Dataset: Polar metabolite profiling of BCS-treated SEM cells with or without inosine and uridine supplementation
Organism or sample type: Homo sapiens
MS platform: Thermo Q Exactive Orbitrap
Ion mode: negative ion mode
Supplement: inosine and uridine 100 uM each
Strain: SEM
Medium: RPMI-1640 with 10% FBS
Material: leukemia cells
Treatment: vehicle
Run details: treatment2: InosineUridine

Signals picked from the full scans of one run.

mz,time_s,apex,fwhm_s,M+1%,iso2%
242.177,541,2.6e5,101,-,-
219.052,541,2.5e5,20,-,-
326.188,541,1.3e5,37,-,-
151.995,541,8.3e4,8,-,-
267.072,542,7.4e5,16,14,-
295.885,542,3.9e5,17,-,-
511.075,542,2.5e5,16,-,-
218.031,542,2.0e5,39,-,-
359.062,542,1.7e5,23,-,-
168.013,542,1.6e5,23,-,-
238.979,542,1.5e5,33,-,-
471.025,543,2.9e5,22,-,-
427.024,543,2.7e5,25,-,-
200.998,543,2.5e5,18,-,-
78.959,543,1.4e5,6,-,-
334.047,543,9.4e4,15,-,-
269.030,543,8.3e4,8,-,-
112.989,544,1.4e6,10,-,-
265.056,544,1.1e6,21,-,-
363.038,544,8.3e5,38,15,-
275.041,544,6.3e5,37,14,-
529.085,544,3.2e5,12,-,-
380.052,544,2.5e5,52,-,-
804.091,544,2.2e5,10,-,-
423.058,544,2.0e5,18,-,-
408.032,544,1.8e5,5,-,-
91.022,544,1.3e5,69,-,-
248.973,544,1.2e5,18,-,-
200.987,544,9.3e4,6,-,-
146.982,544,7.9e4,7,-,-
164.058,545,5.1e5,20,-,-
353.053,545,2.6e5,24,-,-
339.959,545,1.7e5,15,-,-
123.903,545,1.5e5,28,-,-
340.204,545,1.2e5,23,-,-
333.027,545,8.8e4,7,-,-
83.014,547,1.3e6,8,-,-
303.035,547,7.4e5,14,-,-
365.053,547,5.9e5,20,-,-
362.042,547,2.8e5,22,-,-
87.006,547,2.6e5,10,-,-
383.063,547,1.7e5,25,-,-
84.009,548,1.6e5,6,-,-
513.090,548,1.2e5,13,-,-
171.104,548,1.1e5,12,-,-
89.024,549,1.4e6,14,-,-
147.025,549,3.4e5,14,-,-
628.058,549,2.7e5,16,-,-
274.003,549,1.4e5,10,-,-
567.066,549,1.3e5,14,-,-
279.072,549,9.7e4,6,-,-
191.057,549,9.7e4,10,-,-
71.014,550,1.3e6,18,-,-
541.085,550,2.6e5,27,-,-
322.980,550,1.6e5,75,-,-
128.982,550,1.6e5,6,-,-
341.062,550,1.4e5,17,-,-
148.038,550,1.2e5,14,-,-
820.087,550,1.2e5,10,-,-
481.039,550,1.2e5,12,-,-
193.008,550,1.0e5,17,-,-
406.992,550,9.4e4,23,-,-
129.015,551,3.5e5,12,-,-
294.994,551,2.2e5,42,-,-
613.142,551,2.0e5,15,-,-
557.081,551,1.7e5,35,-,-
202.073,551,1.6e5,14,-,-
583.025,551,1.6e5,20,-,-
168.992,551,1.5e5,12,-,-
194.028,551,1.4e5,14,-,-
346.056,551,1.4e5,28,-,-
115.078,551,1.2e5,48,-,-
303.536,551,1.2e5,12,-,-
129.058,551,1.1e5,31,-,-
585.076,551,1.1e5,9,-,-
94.030,551,9.2e4,12,-,-
110.026,552,7.8e5,102,-,-
217.017,552,6.5e5,27,-,-
427.958,552,3.3e5,44,-,-
559.097,552,2.5e5,25,-,-
601.035,552,1.9e5,17,-,-
297.153,552,1.7e5,66,-,-
205.161,552,1.7e5,27,-,-
128.000,552,1.6e5,37,-,-
382.965,552,1.4e5,15,-,-
422.003,552,1.3e5,21,-,-
336.327,552,1.1e5,38,-,-
102.263,552,9.2e4,15,-,-
342.076,554,3.9e5,27,-,-
128.981,554,2.1e5,17,-,-
364.057,554,1.5e5,21,-,-
147.080,554,1.5e5,13,-,-
185.113,554,1.3e5,16,-,-
136.005,554,1.1e5,10,-,-
379.050,554,8.6e4,8,-,-
425.003,555,1.3e6,21,-,-
112.990,555,1.1e6,47,-,-
281.028,555,3.4e5,24,-,-
231.051,555,3.1e5,17,-,-
113.007,555,1.6e5,22,-,-
